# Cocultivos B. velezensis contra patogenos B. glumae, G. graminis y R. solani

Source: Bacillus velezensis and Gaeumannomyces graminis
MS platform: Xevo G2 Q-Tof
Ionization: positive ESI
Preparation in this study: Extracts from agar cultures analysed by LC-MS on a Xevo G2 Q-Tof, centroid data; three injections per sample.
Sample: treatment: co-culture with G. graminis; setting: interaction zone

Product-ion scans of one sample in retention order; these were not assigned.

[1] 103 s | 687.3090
# w (≤ 4 %)
169.0484 325.1398 329.0909 370.0554 569.2609 570.2810
# m (4–15 %)
141.0199 285.0624 313.1874 389.2184 408.2242 410.2415 425.2367 521.1656 569.2883 575.2544 587.2773
# s (15–50 %)
301.0592 407.2288 409.2444
# vs (> 50 %)
303.0739 687.3121

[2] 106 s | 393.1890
# w (≤ 4 %)
95.0635 104.0625 105.0741 155.0862
# m (4–15 %)
77.0420 79.0572 109.0798 110.0889 131.0525 147.0465 153.0694 199.1298 246.1404 297.2101
# s (15–50 %)
97.0798 107.0531
# vs (> 50 %)
103.0575 245.1349 393.1910

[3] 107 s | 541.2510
# m (4–15 %)
77.0423 81.0362 93.0769 123.0537 145.0730 169.1060 170.0903 171.1219 257.0809 262.1078 273.1253 363.2068 364.2158 395.1875 409.2475 424.2209 426.2305 471.3147
# s (15–50 %)
408.2328 423.2245 425.2378
# vs (> 50 %)
407.2284

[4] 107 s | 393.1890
# w (≤ 4 %)
104.0633 155.0830 258.1443
# m (4–15 %)
77.0431 79.0577 95.0625 105.0729 110.0872 131.0529 147.0442 153.0719 154.0740 199.1299 246.1382 302.1330
# s (15–50 %)
97.0795 107.0533 109.0793
# vs (> 50 %)
103.0575 245.1354 393.1891

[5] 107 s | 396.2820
# m (4–15 %)
98.0631 207.0701
# s (15–50 %)
91.0609 97.0724 112.0793 121.1009 154.0654 165.0808 165.9777 173.1291 187.1104 206.1084 230.9185 231.9146 236.1259 246.1447 247.9343 249.9296 297.2130 307.1118
# vs (> 50 %)
171.9447 229.9236

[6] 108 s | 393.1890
# w (≤ 4 %)
95.0628 108.0550 147.0471 155.0849 263.0997
# m (4–15 %)
77.0413 79.0595 98.0826 104.0602 105.0730 109.0791 110.0869 153.0702 199.1284 246.1379 302.1310
# s (15–50 %)
97.0803 107.0517 131.0543
# vs (> 50 %)
103.0580 245.1346 393.1887

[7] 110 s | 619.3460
# m (4–15 %)
136.1104 137.1589 230.0841 286.1925 306.1736 316.1944 326.1333 329.1605 354.2088 394.2406 410.2496 438.2293 561.3314 601.2895
# s (15–50 %)
172.0777 204.1068 315.1820 368.2248
# vs (> 50 %)
314.1787 328.1578 398.2370 619.3461

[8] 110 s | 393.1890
# m (4–15 %)
77.0408 79.0580 95.0667 104.0601 105.0687 108.0583 110.0857 125.0696 153.0663 154.0781 199.1273 246.1381 257.1404 259.1403 302.1402
# s (15–50 %)
107.0528 109.0795 131.0531
# vs (> 50 %)
97.0800 103.0590 245.1359 393.1905

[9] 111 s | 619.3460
# w (≤ 4 %)
120.0498 152.0736 324.1532
# m (4–15 %)
85.0266 172.0837 204.1013 231.1279 244.1354 320.1911 327.2117 329.1708 366.2364 368.2289 421.1470 438.2379 440.2579 505.2746
# s (15–50 %)
315.1821 398.2396 619.3481
# vs (> 50 %)
314.1826 328.1613

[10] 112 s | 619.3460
# m (4–15 %)
90.0606 111.0315 130.0607 132.0472 136.1106 149.1207 150.0887 158.0717 244.1028 284.1608 301.1731 306.1740 315.1827 396.2199 399.2384 601.3087
# s (15–50 %)
204.1059 329.1594 619.3518
# vs (> 50 %)
314.1795 328.1608 398.2335

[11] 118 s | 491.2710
# s (15–50 %)
81.0723 86.1016 95.0922 101.0632 166.0900 167.0530 174.0676 180.0812 184.1303 187.1435 195.1222 207.1437 244.0283 301.1124 377.1699 401.2057 478.1995
# vs (> 50 %)
113.0603 136.0654 150.1060 202.1188 263.0790

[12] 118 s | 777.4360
# m (4–15 %)
141.1139 198.1264 226.1257 291.1443 296.1622 472.7125 529.2615 529.7664 567.3107 639.3674 642.3000 731.3589 768.9273
# s (15–50 %)
70.0692 84.0469 136.0664 136.0742 136.0827 454.2227
# vs (> 50 %)
102.0583 140.1101 185.1326

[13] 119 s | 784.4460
# m (4–15 %)
86.1008 226.1206 245.1869 296.1661 319.1816 482.2399 496.2663 543.2842 543.7778 557.7758 600.8057 656.8148 758.3898 759.3859 784.4468
# s (15–50 %)
70.0690 84.0474 136.0778 595.3234
# vs (> 50 %)
102.0580 140.1110 185.1328

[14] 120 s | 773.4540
# w (≤ 4 %)
246.1294 247.1171 552.4122
# m (4–15 %)
70.0686 84.0464 86.0995 102.0581 119.0539 141.1148 167.1233 186.1360 198.1289 227.1265 249.1656 274.1232 296.1699
# s (15–50 %)
115.0906 136.0799 140.1112 226.1237 534.3956
# vs (> 50 %)
185.1331

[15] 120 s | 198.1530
# m (4–15 %)
78.9854 97.9724 104.9529 121.9630 128.0582 128.0687 129.0593 132.0615 139.0494 139.9530 142.0565 152.0680 167.0836 170.1749 181.0527 196.0845
# s (15–50 %)
91.0558 115.0571 120.9571 127.0543 129.0736
# vs (> 50 %)
138.9580

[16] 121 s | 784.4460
# m (4–15 %)
70.0675 115.0912 139.1255 167.1198 186.1337 198.1246 226.1236 319.1836 476.2219 482.2472 557.2686 600.8062 656.3233 759.4098 760.3797 784.4384
# s (15–50 %)
84.0480 136.0794 595.3278
# vs (> 50 %)
102.0584 140.1113 185.1330

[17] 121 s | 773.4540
# w (≤ 4 %)
141.1153 246.1305 552.4066 715.4794
# m (4–15 %)
84.0467 86.1003 102.0583 181.1004 186.1361 198.1305 247.1136 249.1634 296.1722 389.1883 534.4029 620.3278
# s (15–50 %)
70.0681 115.0888 136.0811 140.1106 226.1234
# vs (> 50 %)
185.1329

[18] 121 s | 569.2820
# w (≤ 4 %)
129.0778 134.1156 135.0845 145.1042 309.1942 361.2042 380.1734 380.1953 381.1816
# m (4–15 %)
107.0850 185.0461 201.1306 213.0927 223.1047 231.0485 389.2143 392.2409
# s (15–50 %)
201.0414 203.0575 379.1814 391.2320
# vs (> 50 %)
569.2836

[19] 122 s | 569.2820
# w (≤ 4 %)
123.0794 133.0719 165.0776 201.1303 231.0509 363.1969 380.1839 390.2224 393.2371 394.2427 409.2333 443.8031 563.3361
# m (4–15 %)
185.0485 203.0565 213.0945 389.2149 392.2317
# s (15–50 %)
201.0405 379.1768 391.2318
# vs (> 50 %)
569.2804

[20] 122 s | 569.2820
# w (≤ 4 %)
91.0589 93.0719 131.0883 136.1197 201.1455 213.0952 231.0495 376.0566 381.1959 389.2104 390.2184 407.2155 437.3551
# m (4–15 %)
185.0460 380.1835 380.3168 392.2390
# s (15–50 %)
201.0436 203.0593 379.1811 391.2330
# vs (> 50 %)
569.2819

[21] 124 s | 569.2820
# w (≤ 4 %)
113.0209 155.0878 185.0473 207.0306 362.1706 389.2170 456.2626
# m (4–15 %)
213.0898 285.0695 303.0722 313.1818 380.1870 392.2324 397.1921 405.1586 407.2205 525.2488
# s (15–50 %)
201.0436 203.0537 379.1817 391.2318
# vs (> 50 %)
569.2869

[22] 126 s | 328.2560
# w (≤ 4 %)
69.0716 97.1053 149.1373 245.8980
# m (4–15 %)
60.0471 67.0566 77.0407 79.0580 83.0872 91.0574 93.0740 105.0769 107.0890 109.1041 121.1063 135.1208 227.8888
# s (15–50 %)
81.0729 88.0418 95.0883 209.8786
# vs (> 50 %)
106.0532

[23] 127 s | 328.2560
# w (≤ 4 %)
70.0334 135.1207
# m (4–15 %)
60.0481 67.0581 69.0723 77.0412 79.0569 83.0889 91.0572 97.1047 107.0560 107.0887 109.1057 121.1044 123.1212 227.8879
# s (15–50 %)
81.0733 88.0427 93.0729 95.0890 209.8794
# vs (> 50 %)
106.0532

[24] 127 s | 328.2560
# w (≤ 4 %)
105.0742 123.1203
# m (4–15 %)
60.0481 67.0576 69.0731 77.0422 79.0579 83.0895 91.0576 97.1054 107.0886 109.1040 121.1052 135.1226 209.8794 227.8897
# s (15–50 %)
81.0733 88.0423 93.0730 95.0892
# vs (> 50 %)
106.0535

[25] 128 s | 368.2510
# s (15–50 %)
77.0427 79.0579 103.0567 115.0578 117.0742 119.0507 119.0852 128.0676 141.0735 153.0723 167.0880 169.1030 181.1055 221.1423
# vs (> 50 %)
84.0487 91.0580 105.0738 128.0332 129.0747 131.0897 143.0894 155.0876

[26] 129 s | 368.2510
# s (15–50 %)
93.0730 115.0576 118.0802 131.0873 142.0801 156.0964 157.1043 169.1045 180.0955
# vs (> 50 %)
84.0474 91.0570 102.0592 105.0751 117.0720 128.0329 128.0630 129.0738 130.0540 155.0909 165.0761 167.0898 181.1045

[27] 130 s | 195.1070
# m (4–15 %)
92.0629 104.0651 107.0885 109.0671 116.0623 118.0753 119.0904 121.0704 134.0755 135.0850 137.0641 147.0827 149.1002 163.0802 165.0724 177.0953 195.1056
# s (15–50 %)
103.0571 105.0735 117.0728
# vs (> 50 %)
91.0574 115.0586

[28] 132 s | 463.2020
# m (4–15 %)
102.0471 119.0892 157.1038
# s (15–50 %)
95.0905 105.0729 107.0895 129.0733 145.1065 147.1224 171.0145 171.1223 181.1058 183.1238 185.1345 189.0222 190.1313 197.1413 213.1671 279.2016 306.1396 347.8257
# vs (> 50 %)
301.1522

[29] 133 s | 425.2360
# m (4–15 %)
86.0963 119.0886 135.0458 144.0858 149.0344 161.1065 169.0795 176.1373 211.0001 212.0849 237.0095 249.0175 260.1387 309.2169 389.2213
# s (15–50 %)
95.0888 105.0770 131.0886 164.1008 259.1021 305.0854
# vs (> 50 %)
425.2396

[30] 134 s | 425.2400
# w (≤ 4 %)
115.0572 141.9874 163.0332 201.0984 364.2951 389.2193 390.0876 390.2309
# m (4–15 %)
120.0835 149.0631 169.0730 213.0955 215.0829 217.1242 259.1383 260.1024 305.0853 363.2292 407.2234 408.2372
# vs (> 50 %)
259.0983 425.2392

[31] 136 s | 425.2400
# w (≤ 4 %)
163.0380 163.0791 213.0947 218.1293 245.1068 245.1244 257.1177 313.1872 389.2180 408.0559 408.2316
# m (4–15 %)
149.0597 246.1266 259.1364 260.1032 407.2270
# s (15–50 %)
259.1007
# vs (> 50 %)
425.2375

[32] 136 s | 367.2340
# s (15–50 %)
77.0409 79.0577 115.0576 117.0734 131.0882 141.0741 142.0813 143.0908 145.1046 153.0741 157.1053 165.0747 166.0824 169.1059 179.0893 181.1057
# vs (> 50 %)
91.0579 105.0739 128.0661 129.0739 155.0891 167.0898

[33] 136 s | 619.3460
# m (4–15 %)
172.0855 178.0874 204.1026 378.2367 380.2319 440.2061 572.4643
# s (15–50 %)
111.0327 230.0962 244.1278 287.1831 328.1649 330.1702 368.2331 397.2231 398.1873 412.2544 418.1317 488.2464
# vs (> 50 %)
314.1847 396.2238 619.3535

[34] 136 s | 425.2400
# w (≤ 4 %)
134.0414 163.0771 213.0958 245.1225 257.1229 313.1846 389.2124 408.2266
# m (4–15 %)
149.0616 163.0375 217.1252 246.1306 260.1046 407.2276
# s (15–50 %)
259.1013
# vs (> 50 %)
425.2387

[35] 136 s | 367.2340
# s (15–50 %)
79.0572 103.0579 115.0581 117.0740 119.0515 128.0652 141.0745 142.0822 143.0885 145.1056 153.0747 154.0818 155.0899 157.1056 165.0720 167.0899 169.1058 181.1059
# vs (> 50 %)
91.0577 105.0740 129.0732 131.0894

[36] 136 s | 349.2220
# s (15–50 %)
105.0742 115.0568 117.0747 142.0782 143.0889 153.0739 154.0807 168.0955 178.0844 179.0886 191.0920 193.1060 195.1219
# vs (> 50 %)
91.0572 128.0668 129.0742 141.0739 155.0887 165.0738 167.0907 169.1038 181.1049

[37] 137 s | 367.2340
# s (15–50 %)
77.0426 79.0569 93.0734 103.0580 115.0576 117.0732 128.0651 141.0744 143.0893 145.1052 153.0734 157.1054 165.0743 166.0827 167.0908 169.1057 181.1054
# vs (> 50 %)
91.0572 105.0734 129.0733 131.0889 155.0901

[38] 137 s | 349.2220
# s (15–50 %)
105.0734 117.0744 131.0900 142.0800 143.0880 152.0674 153.0739 166.0819 168.0940 169.1045 178.0844 179.0902 181.1039 183.1198 193.1055
# vs (> 50 %)
91.0580 128.0655 129.0733 141.0750 155.0888 165.0736 167.0890

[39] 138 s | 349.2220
# s (15–50 %)
91.0571 105.0743 115.0591 117.0726 143.0892 153.0740 156.0948 165.0738 166.0815 168.0979 169.1036 178.0802 179.0901 193.1077 195.1219 209.1370
# vs (> 50 %)
128.0662 129.0732 141.0733 155.0888 167.0893 181.1057

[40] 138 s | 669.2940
# w (≤ 4 %)
120.0846 154.1221 203.0583 390.2218
# m (4–15 %)
213.0961 285.0687 304.0753 392.2387
# s (15–50 %)
389.2189 391.2299 669.3026
# vs (> 50 %)
301.0608 303.0743

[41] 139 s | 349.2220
# s (15–50 %)
105.0739 115.0563 117.0738 131.0892 143.0902 154.0811 168.0951 178.0794 183.1210 207.1200 209.1382
# vs (> 50 %)
91.0573 128.0648 129.0728 141.0742 153.0749 155.0900 165.0733 167.0898 169.1060 179.0889 181.1063

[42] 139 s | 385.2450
# s (15–50 %)
79.0585 81.0738 97.1053 105.0723 115.0586 119.0886 128.0652 141.0737 142.0804 143.0892 145.1039 154.0793 156.0967 157.1062 165.0723 167.0909 169.1052
# vs (> 50 %)
91.0576 117.0740 129.0731 131.0895 155.0902

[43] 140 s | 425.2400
# w (≤ 4 %)
147.0464 213.0950 217.1249 219.0989 228.0689 231.0947 232.1089 246.1259 247.1311 257.1167 363.3442 389.2138 418.1283
# m (4–15 %)
149.0605 245.1172 256.0622 259.1334 260.1006 313.1792 407.2245
# s (15–50 %)
259.1004
# vs (> 50 %)
425.2364

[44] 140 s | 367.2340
# s (15–50 %)
79.0577 103.0577 115.0579 119.0546 128.0659 142.0804 145.1068 154.0807 157.1045 165.0750 167.0905 169.1053 181.1048 195.1204
# vs (> 50 %)
91.0581 105.0734 117.0726 129.0750 131.0870 141.0733 143.0900 155.0890

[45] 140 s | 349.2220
# s (15–50 %)
91.0600 105.0735 131.0894 143.0883 152.0681 157.1049 165.0762 169.1078 178.0817 179.0851 205.1079 209.1358 221.1400 223.1537
# vs (> 50 %)
115.0561 128.0663 129.0726 141.0727 155.0917 167.0892 168.0975 181.1052

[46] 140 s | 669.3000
# w (≤ 4 %)
129.0697 288.2345 302.0637 305.0817 346.9411 456.2611 479.1998
# m (4–15 %)
174.0635 182.1190 285.0688 304.0804 389.1922 390.2335 591.2369
# s (15–50 %)
389.2130 392.2290 669.2971
# vs (> 50 %)
301.0594 303.0745 391.2305

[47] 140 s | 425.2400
# w (≤ 4 %)
91.0551 117.0721 135.0456 136.0640 149.0573 163.0386 168.0935 207.1006 228.0692 257.1882 259.1482 260.1046 262.0986 325.1711 409.2268
# m (4–15 %)
241.0836 246.1247 256.0613 313.1786 407.2270
# s (15–50 %)
259.1002
# vs (> 50 %)
425.2365

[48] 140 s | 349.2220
# s (15–50 %)
77.0412 105.0757 115.0614 117.0737 119.0920 128.0653 142.0792 154.0798 165.0724 168.0927 182.1130 195.1259 209.1374 220.1348
# vs (> 50 %)
91.0566 129.0751 141.0731 155.0900 167.0889 169.1048 179.0909 181.1044

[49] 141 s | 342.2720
# w (≤ 4 %)
77.0394 78.0456 96.0904 123.1197 149.1376 153.1789 235.1585
# m (4–15 %)
56.0521 79.0554 83.0875 84.0476 91.0583 93.0753 95.0900 107.0886 109.1032 121.1054 135.1200
# s (15–50 %)
81.0738
# vs (> 50 %)
74.0632 102.0578 120.0685

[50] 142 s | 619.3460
# s (15–50 %)
111.0302 121.0676 216.1351 244.1005 260.1082 301.1773 315.1823 324.1656 346.1791 393.0533 407.2255 439.2363 440.2692 505.2589
# vs (> 50 %)
172.0811 204.1083 256.1322 314.1762 394.2389 396.2172 398.2397 438.2365

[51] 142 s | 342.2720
# w (≤ 4 %)
121.0731
# m (4–15 %)
56.0510 69.0745 70.0701 75.0672 79.0560 83.0892 91.0584 97.1046 103.0605 107.0931 109.1034 121.1031 135.1196 324.2671
# s (15–50 %)
81.0727 84.0469 93.0747 95.0899
# vs (> 50 %)
74.0634 102.0594 120.0692

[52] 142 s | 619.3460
# m (4–15 %)
172.0732 397.2346 409.2229
# s (15–50 %)
105.0724 132.0453 136.1178 169.0260 199.1091 204.1005 255.1297 298.1430 315.1827 316.1607 326.1416 368.2305 380.2098 396.2210 447.2800
# vs (> 50 %)
314.1793 328.1584 398.2322 619.3387

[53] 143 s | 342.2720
# w (≤ 4 %)
97.1076 98.1062 103.8803 121.0693 121.1013 195.1599
# m (4–15 %)
75.0694 79.0571 81.0745 84.0486 91.0597 93.0721 103.0601 107.0874 109.1058 135.1210
# s (15–50 %)
95.0885
# vs (> 50 %)
74.0627 102.0583 120.0681

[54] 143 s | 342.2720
# m (4–15 %)
67.0561 77.0417 79.0563 83.0878 84.0479 91.0558 93.0719 97.1054 103.0629 105.0717 107.0895 109.1031 109.1122 120.1195 121.0667 155.0889 199.1512
# s (15–50 %)
81.0722 95.0908
# vs (> 50 %)
74.0622 102.0583 120.0696

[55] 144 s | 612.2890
# w (≤ 4 %)
217.1253 241.0878
# s (15–50 %)
228.0529 408.2298
# vs (> 50 %)
407.2274

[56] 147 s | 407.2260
# s (15–50 %)
105.0724 106.0804 120.0812 136.1189 139.9889 169.1030 185.1044 195.0520 196.1174 250.1620 278.1102 289.8674 366.1392
# vs (> 50 %)
93.0711 129.0748 145.1066 173.0679 179.0846 190.0697 251.0708 280.0669 289.0979

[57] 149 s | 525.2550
# w (≤ 4 %)
91.0581 364.2045
# m (4–15 %)
217.1277 363.1994
# s (15–50 %)
408.2322
# vs (> 50 %)
407.2277

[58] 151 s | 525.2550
# w (≤ 4 %)
217.1242 409.2319
# m (4–15 %)
363.1981
# s (15–50 %)
408.2276
# vs (> 50 %)
407.2251

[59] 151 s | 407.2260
# s (15–50 %)
94.0681 107.0784 132.0804 134.0612 145.1084 148.0849 180.9688 199.9199 217.1254
# vs (> 50 %)
91.0572 95.0434 95.0910 105.0778 131.0889 141.0684 169.1062 180.1011 186.0590 198.0662 207.0806 292.9768 363.2029

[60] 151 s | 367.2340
# s (15–50 %)
77.0427 79.0574 115.0575 117.0734 128.0652 131.0882 142.0813 143.0897 145.1041 153.0746 154.0805 165.0744 168.0974 169.1056 179.0902 181.1049
# vs (> 50 %)
91.0579 105.0733 129.0735 141.0724 155.0899 167.0902

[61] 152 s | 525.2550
# w (≤ 4 %)
91.0571 217.1267 364.2021
# m (4–15 %)
213.0923 363.1992
# s (15–50 %)
408.2306
# vs (> 50 %)
407.2275

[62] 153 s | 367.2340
# s (15–50 %)
79.0578 115.0572 117.0737 131.0892 143.0890 153.0740 154.0812 165.0740 166.0808 169.1058 178.0829 179.0897 181.1059 193.1061 195.1218
# vs (> 50 %)
91.0575 105.0736 128.0661 129.0733 141.0737 155.0898 167.0897

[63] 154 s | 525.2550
# w (≤ 4 %)
105.0743 155.0921 213.0939 409.2429
# m (4–15 %)
91.0576 363.1992
# s (15–50 %)
408.2298
# vs (> 50 %)
407.2284
